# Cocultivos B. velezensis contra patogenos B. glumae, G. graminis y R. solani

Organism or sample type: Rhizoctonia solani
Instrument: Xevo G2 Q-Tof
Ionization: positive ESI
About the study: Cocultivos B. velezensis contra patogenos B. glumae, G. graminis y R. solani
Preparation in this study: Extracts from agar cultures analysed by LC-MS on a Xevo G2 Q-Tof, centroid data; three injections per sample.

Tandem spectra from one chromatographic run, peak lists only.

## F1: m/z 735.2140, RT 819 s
735.2134   100.0
498.3986   2.0
475.3878   2.3
474.3843   7.3
456.3752   1.9
240.0832   2.0
239.0844   4.9
238.0770   3.2
237.0824   4.3
236.1533   15.8

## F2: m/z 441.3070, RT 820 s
385.9625   63.5
384.9518   35.7
324.9931   56.0
230.2577   50.8
181.0930   60.3
165.0975   61.9
147.0668   100.0
121.0674   35.7
109.1114   39.7
107.0901   84.9

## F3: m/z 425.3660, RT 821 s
425.3690   29.5
203.1142   8.6
166.1002   23.2
165.0957   100.0
164.0887   17.6
137.0993   14.4
136.0928   9.7
121.0693   9.9
109.1041   8.1
81.0737   9.8

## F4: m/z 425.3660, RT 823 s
425.3691   61.8
205.1290   8.4
166.0995   24.5
165.0951   100.0
164.0902   13.6
137.1008   14.7
136.0909   6.6
109.1039   6.4
95.0871   6.9
81.0725   12.9

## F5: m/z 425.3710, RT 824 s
425.3690   58.1
203.1104   5.4
166.1010   12.9
165.0960   100.0
164.0876   12.0
137.1012   6.3
121.0675   6.7
105.0727   5.3
95.0887   8.5
81.0735   12.9

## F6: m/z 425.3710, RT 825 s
425.3689   47.1
205.1304   8.5
166.0994   26.9
165.0962   100.0
164.0876   26.8
137.1006   21.7
136.0929   10.1
109.1046   21.8
95.0916   12.0
81.0696   17.2

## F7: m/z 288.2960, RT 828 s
288.2992   46.6
270.2762   49.0
257.1389   10.4
253.9368   9.4
211.1391   8.9
177.0653   7.8
165.1068   8.5
106.0901   87.3
88.0782   100.0
70.0678   70.8

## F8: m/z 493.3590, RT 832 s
439.2065   12.2
383.1488   25.9
328.0898   14.7
327.2617   28.7
327.0861   100.0
128.1188   6.5
127.1160   63.1
109.1057   17.7
67.0564   4.9
57.0745   7.0

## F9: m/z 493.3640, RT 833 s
384.1614   11.4
383.1578   20.7
328.0901   20.8
327.2555   9.5
327.0851   100.0
251.0576   8.1
240.2362   4.3
153.0796   5.6
127.1154   24.3
109.1026   21.1

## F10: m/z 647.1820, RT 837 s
647.1816   100.0
496.2778   1.5
495.2756   2.6
440.2213   2.4
439.2094   1.9
387.4330   1.0
384.1336   0.9
383.1490   2.4
327.0826   0.8
174.1366   0.9

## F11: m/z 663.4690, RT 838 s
551.3422   10.6
497.2834   3.0
496.2812   27.7
495.2768   100.0
440.2160   17.7
439.2129   84.9
384.1529   10.2
383.1494   58.8
328.0856   3.3
327.0860   30.7

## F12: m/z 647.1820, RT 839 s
647.1782   100.0
600.3367   4.3
496.2711   3.6
495.3221   4.2
495.2668   7.7
477.3379   6.5
440.2325   3.3
439.2152   4.9
383.1483   5.4
268.0034   5.4

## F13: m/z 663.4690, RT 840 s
551.3399   11.0
496.2812   25.7
495.2770   100.0
440.2167   18.1
439.2129   80.4
384.1543   9.0
383.1488   51.9
328.0872   7.2
327.0858   29.4

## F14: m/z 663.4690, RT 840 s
552.3477   3.6
551.3418   8.8
496.2786   28.0
495.2762   100.0
440.2173   13.7
439.2128   80.9
384.1519   9.4
383.1485   52.1
328.0871   4.5
327.0854   27.8

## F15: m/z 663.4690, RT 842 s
551.3362   10.3
497.2869   3.7
496.2811   23.7
495.2758   100.0
440.2191   18.6
439.2129   69.7
384.1492   7.4
383.1484   50.4
328.0883   5.7
327.0861   30.2

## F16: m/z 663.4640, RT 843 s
551.3380   8.7
497.2941   4.7
496.2801   31.7
495.2777   100.0
440.2162   14.5
439.2140   66.3
384.1568   10.2
383.1499   54.6
327.0858   25.5

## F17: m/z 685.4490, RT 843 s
685.4526   100.0
618.5133   5.8
613.4445   11.5
537.3088   6.4
503.3525   5.8
471.3046   16.6
469.2823   9.5
341.1636   6.4
325.1906   5.8
323.1468   10.0

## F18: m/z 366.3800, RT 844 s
366.3823   4.1
324.3269   8.5
285.3031   16.4
284.3020   100.0
200.2088   21.7
165.9858   5.4
116.1144   7.6
102.0942   14.3
88.0799   16.4
81.0752   4.0

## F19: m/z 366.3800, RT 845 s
326.9719   11.8
325.9866   7.9
324.3380   10.2
285.3064   22.2
284.3007   100.0
214.1646   9.5
200.2036   60.1
166.9907   11.0
102.0959   9.0
88.0780   29.1

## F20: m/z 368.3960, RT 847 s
368.3976   100.0
296.9258   7.1
285.3083   7.1
201.2068   6.0
200.2063   76.7
116.1136   5.3
111.0304   8.5
103.0587   5.8
100.0813   5.5
88.0793   22.4

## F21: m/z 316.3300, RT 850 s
299.3183   11.3
298.3123   28.9
278.1466   50.1
209.1272   8.1
170.0976   11.1
106.0895   100.0
102.0966   10.8
88.0806   74.5
85.0987   37.7
70.0685   46.0

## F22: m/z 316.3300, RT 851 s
316.3319   100.0
254.2913   11.1
219.1284   12.5
173.1323   10.6
158.1063   9.8
150.0397   11.6
106.0854   66.6
88.0787   55.6
85.1029   11.8
70.0692   24.1

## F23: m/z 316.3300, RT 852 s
316.3324   50.5
298.3226   24.9
150.0376   6.3
108.9009   6.7
107.0920   8.6
106.0906   54.1
88.0791   100.0
85.1066   6.3
79.0565   8.6
70.0713   48.8

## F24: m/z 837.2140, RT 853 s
837.2109   100.0
281.0550   0.6
224.0696   0.6
221.0916   1.2
147.0710   0.8

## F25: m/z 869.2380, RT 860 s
869.6882   3.0
869.2393   100.0

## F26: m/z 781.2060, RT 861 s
781.2074   100.0
699.4132   3.3
698.4268   1.5
601.3594   2.6
269.2556   1.6
228.9707   1.3
189.1042   1.6
174.1377   1.4
149.0811   1.5
147.1207   2.2

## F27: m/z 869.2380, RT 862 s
869.2374   100.0
604.7947   0.6
342.0098   0.6
268.0119   0.5
239.0898   0.5
237.0794   0.6

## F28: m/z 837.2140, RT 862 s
837.2111   100.0
357.0761   0.8
356.0835   0.8
330.9643   0.8
327.9862   0.6
283.0667   0.6
281.0615   0.9
270.9699   0.5
269.0017   0.8

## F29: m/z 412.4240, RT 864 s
231.2576   11.0
230.2539   100.0
227.2054   9.6
212.2416   26.1

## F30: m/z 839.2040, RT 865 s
839.1995   100.0
838.2117   34.7

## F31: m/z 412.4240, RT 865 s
231.2573   10.7
230.2540   100.0
227.2072   11.5
213.2457   3.9
212.2434   21.1

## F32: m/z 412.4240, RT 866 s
231.2559   12.6
230.2542   100.0
227.2065   8.6
212.2431   26.0

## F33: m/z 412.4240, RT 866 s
231.2576   10.9
230.2540   100.0
227.2085   10.0
212.2426   26.0

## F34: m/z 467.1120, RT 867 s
467.1140   100.0
334.1740   4.8
298.3172   9.3
273.1803   3.7
269.1674   3.4
211.2197   4.8
209.0451   4.5
142.0918   5.7
139.1070   3.5
136.1202   3.7

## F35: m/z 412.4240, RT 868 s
231.2574   11.7
230.2539   100.0
227.2073   12.0
213.2458   3.3
212.2419   23.7
95.0910   4.0

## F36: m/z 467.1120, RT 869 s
467.1093   100.0
433.1966   2.2
411.3471   2.0
405.1699   2.4
404.2249   1.6
379.7198   2.0
366.6875   4.0
230.2652   1.7
158.1029   2.6
123.0461   1.9

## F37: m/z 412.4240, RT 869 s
394.4175   3.4
231.2600   16.6
230.2538   100.0
227.2094   11.4
212.2426   19.8
116.0539   6.9

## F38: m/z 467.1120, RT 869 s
467.1111   100.0
437.2389   3.2
381.2188   6.1
352.1534   3.5
325.2245   2.9
298.3122   7.4
200.2448   3.3
181.0901   2.8
159.1189   3.5
95.0875   3.3

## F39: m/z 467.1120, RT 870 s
467.1144   100.0
402.2211   5.9
308.0076   4.8
293.2897   7.0
270.3066   5.6
228.1016   5.6
225.1462   5.3
154.0257   5.9
129.0738   11.3
97.0708   20.3

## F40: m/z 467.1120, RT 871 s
467.1132   100.0
403.2240   8.3
338.7138   3.2
267.7893   3.7
219.1169   3.2
185.1316   7.2
147.1227   4.5
139.0709   3.4
73.0508   6.5
62.9774   3.9

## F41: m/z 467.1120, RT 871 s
467.1120   100.0
298.3105   24.6
278.1086   46.7
270.2886   29.5
219.1114   50.9
200.2303   29.5
189.1654   36.1
149.0996   71.3
140.1509   31.1
140.1169   24.6

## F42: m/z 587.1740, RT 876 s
587.1738   100.0
387.1734   1.0
375.0236   1.2
239.0813   2.7
238.0885   1.3
225.0815   1.8
211.0745   1.6
174.1321   1.8
165.0941   2.2
161.1417   1.3

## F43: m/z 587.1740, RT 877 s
587.1738   100.0
585.4719   4.1
540.4572   3.7
376.2100   3.9
237.0827   4.1
188.0800   2.1
184.1337   2.7
174.1284   3.4
167.9994   3.1
91.0540   7.1

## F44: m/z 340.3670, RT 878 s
340.3645   100.0
236.2513   11.4
116.1107   21.0
116.0559   7.4
102.0945   23.5
97.0966   6.2
88.0786   27.1
85.1051   8.5
74.0646   6.6
69.0762   6.1

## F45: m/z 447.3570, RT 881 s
447.3546   22.7
418.8790   4.3
360.3378   3.4
321.1748   3.2
179.1100   3.9
150.0283   3.8
149.0282   100.0
121.0331   13.7
93.0382   5.4
73.0526   6.6

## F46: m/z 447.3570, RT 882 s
447.3515   34.6
433.7534   9.3
403.1956   7.2
321.2115   8.5
209.0297   18.3
169.1171   23.5
150.0323   12.8
149.0565   6.5
149.0274   100.0
132.0004   6.1

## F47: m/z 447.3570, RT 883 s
447.3535   100.0
309.2488   10.0
226.0408   17.9
209.0376   12.4
177.1648   8.9
172.8734   10.2
152.1569   22.0
152.0665   10.7
149.0264   92.1
106.0754   9.4

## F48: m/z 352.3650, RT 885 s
352.3653   100.0
270.0625   1.1
156.1411   1.1
142.1256   2.3
87.1036   1.2
86.0999   31.3

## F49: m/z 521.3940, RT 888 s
356.2978   17.5
355.2918   100.0
327.2590   40.4
270.2390   11.4
155.1493   49.0
128.1200   15.5
127.1167   97.0
109.1042   53.1
95.0888   40.0
81.0749   22.3

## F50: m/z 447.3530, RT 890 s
447.3575   100.0
325.9817   13.9
273.1049   10.9
207.0329   35.0
191.0062   13.9
174.1033   11.9
150.0549   10.9
149.0524   12.2
149.0261   11.7
116.0560   19.6

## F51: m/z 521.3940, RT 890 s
521.3989   19.6
355.2920   92.6
328.9616   30.0
155.1461   25.4
137.1400   17.2
127.1155   100.0
109.1059   70.7
95.0872   43.1
85.1052   17.8
81.0724   41.1

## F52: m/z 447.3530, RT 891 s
447.3495   100.0
326.9852   6.3
280.1368   12.0
186.0801   6.6
173.0352   4.4
149.0467   12.7
147.0678   5.1
146.1012   4.6
134.1005   4.4
116.0563   8.2

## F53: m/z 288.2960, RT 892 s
288.2977   100.0
251.0780   6.1
242.2624   7.9
232.1193   6.1
130.0833   9.6
121.9129   6.6
106.0907   74.5
102.0918   16.2
88.0800   98.7
71.0702   7.2

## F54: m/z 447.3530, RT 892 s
447.3559   100.0
360.3271   20.1
343.0093   7.7
326.9924   13.3
302.1906   23.2
274.1369   12.6
207.0441   22.1
192.9755   7.1
147.0732   10.8
73.0522   13.7

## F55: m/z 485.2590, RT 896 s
485.2612   7.6
447.3533   89.6
325.1872   32.8
324.1879   12.3
323.1859   100.0
321.1742   10.1
200.0681   9.3
188.0502   5.0
186.0525   23.3
130.9949   5.9

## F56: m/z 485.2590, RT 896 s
447.3528   60.8
325.1837   36.7
324.1922   17.8
323.1867   100.0
321.1717   11.4
200.0644   5.6
199.0625   6.7
188.0507   9.1
186.0533   29.3
130.9935   4.3

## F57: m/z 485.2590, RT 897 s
485.2578   9.1
447.3537   74.2
325.1853   39.6
324.1895   16.2
323.1864   100.0
321.1741   6.2
188.0490   10.8
186.0514   33.3
132.0007   5.9
130.9939   7.0

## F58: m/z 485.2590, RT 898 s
447.3531   89.5
325.1856   35.0
324.1893   13.7
323.1876   100.0
321.1676   13.5
200.0678   8.4
199.0560   5.9
188.0493   10.4
186.0510   31.4
130.9972   6.3

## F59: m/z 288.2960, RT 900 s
288.2951   18.9
247.0189   3.2
215.0748   6.4
148.0982   4.3
106.0905   37.8
89.0839   8.3
88.0784   100.0
85.1055   7.6
70.0685   26.0
67.0576   3.4

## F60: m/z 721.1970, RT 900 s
721.1997   100.0
552.6227   0.6
355.0875   0.5
343.0284   0.5

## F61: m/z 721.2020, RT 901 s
721.1982   100.0
426.7813   0.8
343.0134   0.8
283.0655   1.2
282.0624   0.7

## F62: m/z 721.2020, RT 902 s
721.1980   100.0
709.6822   0.6
604.2484   0.7
542.3224   0.8
405.7467   0.8
358.0754   0.9
345.0249   1.4
297.2583   0.6
265.8379   1.0
162.1400   0.8

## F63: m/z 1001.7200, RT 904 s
1001.7242   100.0
984.7211   3.6
983.7068   6.7
694.4865   15.0
693.4809   44.2
677.4870   7.8
675.4614   4.8
347.2269   15.9
329.2125   5.3
291.2382   11.6

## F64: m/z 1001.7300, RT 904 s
1001.7258   100.0
984.7108   5.3
983.7093   9.2
694.4875   14.4
693.4818   46.8
677.4853   9.7
675.4713   6.3
347.2276   11.5
329.2135   6.2
291.2387   8.8

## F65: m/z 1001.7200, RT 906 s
1001.7228   100.0
984.7184   5.0
983.7186   8.9
694.4854   14.2
693.4807   41.4
677.4879   6.3
675.4709   7.6
347.2262   10.2
292.2387   3.8
291.2371   8.7

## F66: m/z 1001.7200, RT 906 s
1001.7228   100.0
984.7230   5.8
983.7104   8.2
694.4825   14.3
693.4854   42.2
677.4861   8.3
675.4723   9.4
347.2255   14.0
329.2137   6.1
291.2389   8.0

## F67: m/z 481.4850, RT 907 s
242.2541   28.9
241.2422   12.6
240.2384   100.0
88.0792   24.0

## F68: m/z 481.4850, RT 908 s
252.2390   3.2
243.2541   3.3
242.2523   27.4
241.2417   12.5
240.2381   100.0
212.2450   6.3
88.0794   22.7

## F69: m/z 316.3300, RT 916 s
316.3281   100.0
279.1474   7.2
221.1100   8.2
175.0467   8.4
106.0898   71.2
103.1013   7.7
88.0795   70.8
85.1045   12.5
70.0701   23.0
68.0523   12.5

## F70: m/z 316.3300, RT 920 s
298.3244   9.8
262.1274   10.0
259.1255   10.8
237.1237   8.9
197.0813   9.3
106.0904   50.6
102.0931   8.2
88.0796   100.0
85.1064   9.6
70.0660   17.6

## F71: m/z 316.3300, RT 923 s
316.3299   56.5
298.3131   9.7
272.2958   14.4
198.0893   7.4
106.0890   37.5
102.0983   7.0
102.0867   9.0
99.1135   15.4
88.0793   100.0
70.0676   17.4

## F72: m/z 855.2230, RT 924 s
855.6868   0.7
855.6281   0.8
855.2216   100.0

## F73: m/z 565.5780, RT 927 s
311.3213   14.9
310.3179   100.0
309.3347   7.7
283.2887   14.0
282.2865   94.6
281.3030   9.1

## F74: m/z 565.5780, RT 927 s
311.3206   17.0
310.3179   90.0
309.3339   9.4
283.2904   13.2
282.2860   100.0
281.3013   7.5

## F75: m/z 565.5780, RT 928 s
311.3215   16.9
310.3179   100.0
309.3344   9.9
283.2901   13.9
282.2866   93.5
281.3021   6.3

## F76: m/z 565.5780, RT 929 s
311.3210   15.4
310.3186   100.0
309.3339   7.3
283.2900   13.8
282.2861   98.5
281.3010   8.9

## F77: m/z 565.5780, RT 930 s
311.3221   14.3
310.3183   97.2
309.3348   7.4
283.2904   14.3
282.2869   100.0
281.3012   8.9

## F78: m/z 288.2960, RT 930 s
288.2986   54.2
270.2775   6.5
124.0862   9.3
106.0884   100.0
89.0829   7.6
88.0805   75.6
86.0633   6.2
85.0974   7.0
71.0915   8.5
70.0690   18.2

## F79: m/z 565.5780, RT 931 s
311.3214   16.3
310.3178   100.0
309.3338   7.5
283.2883   14.6
282.2862   98.6
281.3017   7.7

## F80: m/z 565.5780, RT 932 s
311.3196   18.2
310.3178   100.0
309.3337   8.5
283.2885   13.4
282.2863   97.1
281.3017   8.7

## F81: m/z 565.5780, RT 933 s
311.3206   15.6
310.3181   100.0
309.3351   9.0
283.2896   13.0
282.2863   99.3
281.3016   8.5

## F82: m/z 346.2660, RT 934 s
346.2636   100.0
176.0583   1.9
163.0449   3.8
162.0417   28.7
151.0303   1.5
150.0403   7.8
149.0339   43.0
148.0276   2.9
109.0146   3.7

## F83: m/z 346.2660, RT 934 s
346.2649   100.0
163.0464   3.1
162.0421   25.1
151.0336   3.0
150.0392   8.7
149.0339   44.5
148.0250   3.3
136.0266   2.4
117.0612   2.2
109.0148   3.1

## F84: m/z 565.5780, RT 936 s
311.3212   15.5
310.3182   100.0
309.3335   8.7
283.2900   16.3
282.2870   99.5
281.3015   8.9

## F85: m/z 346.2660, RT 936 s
346.2639   100.0
176.0588   2.0
164.0453   1.9
163.0481   3.5
162.0429   25.6
150.0396   12.3
149.0340   42.2
148.0282   1.3
136.0287   4.1
109.0150   3.6

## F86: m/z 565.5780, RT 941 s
311.3220   14.0
310.3183   100.0
309.3338   8.7
283.2901   11.4
282.2864   94.9
281.3000   7.7

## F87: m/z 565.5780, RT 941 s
311.3219   14.8
310.3183   98.3
309.3338   9.4
283.2897   14.2
282.2870   100.0
281.3034   6.6

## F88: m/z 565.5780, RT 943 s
311.3211   18.2
310.3185   100.0
309.3340   8.4
283.2873   13.4
282.2863   96.1
281.3012   6.9

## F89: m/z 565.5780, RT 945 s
311.3222   15.7
310.3183   96.3
309.3329   8.2
283.2905   15.2
282.2864   100.0
281.3026   8.2

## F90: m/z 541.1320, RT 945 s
541.1334   100.0

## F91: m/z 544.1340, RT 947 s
544.2175   0.5
544.1315   59.0
543.1314   100.0

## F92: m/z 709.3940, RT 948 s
693.6050   45.5
669.3199   91.9
553.2902   100.0
323.1804   47.5
304.2344   34.3
283.0385   69.7
203.0685   45.5
187.1547   35.4
167.9946   50.5
151.1110   98.0

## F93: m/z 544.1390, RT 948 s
544.1335   62.5
543.1946   1.0
543.1331   100.0

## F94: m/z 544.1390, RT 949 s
544.1319   61.9
543.1320   100.0

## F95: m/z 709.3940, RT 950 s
667.1739   56.6
526.4321   56.6
466.2301   69.8
463.5363   54.7
411.3467   54.7
245.0649   60.4
203.0888   56.6
155.9994   100.0
153.0872   71.7
149.0492   66.0

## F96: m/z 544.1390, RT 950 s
544.1320   67.6
543.1315   100.0

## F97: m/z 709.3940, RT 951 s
664.8514   100.0
540.0889   94.9
456.3794   58.7
455.3468   67.2
455.3207   60.3
287.6834   62.1
267.2763   72.4
175.1292   53.5
147.0800   51.7
132.0838   67.2

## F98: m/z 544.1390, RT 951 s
544.1326   63.8
543.1997   0.5
543.1313   100.0

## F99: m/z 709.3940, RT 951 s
574.2822   49.3
564.2680   42.5
456.3770   43.8
433.2459   67.1
325.1805   72.6
208.0884   100.0
201.0842   53.4
188.0329   60.3
167.9886   41.1
117.0644   42.5

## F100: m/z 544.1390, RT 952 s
544.1320   100.0
409.2072   0.8

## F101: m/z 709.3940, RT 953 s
667.4198   100.0
527.3824   31.9
443.4075   36.2
430.0070   31.9
423.2121   40.5
407.3031   35.4
331.1536   31.9
237.0849   71.6
222.0898   41.4
202.0767   32.8

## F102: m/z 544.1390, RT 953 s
544.2775   0.6
544.1310   60.4
543.1317   100.0

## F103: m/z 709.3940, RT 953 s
564.3508   47.6
545.8823   61.9
541.1284   54.8
438.3008   53.6
399.2018   40.5
336.1182   50.0
335.0697   60.7
237.0816   65.5
188.1620   59.5
174.1405   100.0

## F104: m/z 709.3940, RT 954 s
589.4257   16.6
451.2631   16.2
390.1568   22.6
381.2325   15.5
326.1794   21.9
238.0800   100.0
237.0846   17.4
174.1384   18.5
147.0722   18.5
85.1026   19.2

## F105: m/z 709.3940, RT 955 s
707.4635   46.2
588.4184   25.9
469.2913   25.2
452.0689   47.6
419.1258   100.0
383.1789   39.9
220.1484   24.5
174.1388   37.8
151.0750   33.6
69.0518   32.2

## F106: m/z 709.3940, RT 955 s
675.4292   69.8
624.7841   100.0
486.3131   53.5
443.2700   43.0
227.2133   38.4
207.0460   63.9
205.1258   45.4
198.0517   54.7
167.9991   90.7
109.1134   60.5

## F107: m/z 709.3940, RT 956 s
649.1981   32.5
632.4390   42.5
603.4146   100.0
527.1414   42.5
471.3045   37.5
341.0286   37.5
290.1232   40.0
255.3049   32.5
237.0838   38.3
175.1378   41.7

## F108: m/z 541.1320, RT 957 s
541.2949   0.7
541.1323   100.0

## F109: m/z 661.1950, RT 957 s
661.1952   100.0
560.1745   1.1
495.2902   1.3
405.2252   1.0
317.1594   1.1
280.7067   1.0
238.0781   2.3
237.0936   1.6
214.1709   1.0
174.1365   1.2

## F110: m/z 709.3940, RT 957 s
622.4238   56.0
602.8413   50.5
542.3000   100.0
542.1432   36.3
511.4048   65.9
441.3151   35.1
323.1511   34.1
237.1697   36.3
193.0669   38.4
179.9908   40.7

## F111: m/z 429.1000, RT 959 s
384.2293   22.6
342.0269   14.9
325.9951   12.2
324.9918   42.4
176.1645   11.6
149.0522   42.0
147.0673   100.0
81.0720   11.9
74.0500   11.9
73.0503   44.7

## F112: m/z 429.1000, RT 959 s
341.0208   28.3
324.9932   62.4
207.0352   28.8
205.1896   16.5
191.0041   10.6
149.0488   55.7
147.0721   100.0
107.0799   13.5
97.1073   9.8
73.0488   46.9

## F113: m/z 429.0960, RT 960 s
343.0255   19.5
342.0149   14.3
341.0251   54.9
326.9811   21.7
325.9938   35.8
324.9945   73.3
207.0390   33.8
149.0487   100.0
147.0711   97.2
73.0479   54.2

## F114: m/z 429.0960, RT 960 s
341.0249   27.4
326.9862   11.3
325.9965   24.2
324.9935   69.4
267.8050   11.8
207.0442   11.3
149.0483   64.7
148.0741   26.6
147.0702   100.0
73.0502   71.3

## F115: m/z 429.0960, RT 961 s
341.0195   14.3
326.9966   24.3
325.9944   28.9
324.9960   57.0
191.0029   16.6
150.0482   15.4
149.0694   18.4
149.0482   46.6
147.0700   100.0
73.0500   31.4

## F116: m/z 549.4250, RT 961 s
383.3161   27.9
377.2706   26.9
355.2925   88.8
298.3448   21.1
155.1487   100.0
137.1349   21.7
109.1052   31.8
95.0894   46.3
85.1061   20.2
81.0731   14.3

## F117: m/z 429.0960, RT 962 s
342.0250   12.7
341.0208   20.6
326.0022   11.4
324.9943   63.4
209.0138   8.9
207.0402   11.6
150.0462   10.8
149.0496   44.7
147.0706   100.0
73.0503   43.5

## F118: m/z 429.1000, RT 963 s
343.0287   7.4
341.0243   28.1
324.9942   50.0
281.0496   12.1
207.0391   16.9
191.0057   7.2
149.0486   51.7
148.0804   7.5
147.0704   100.0
73.0491   53.9
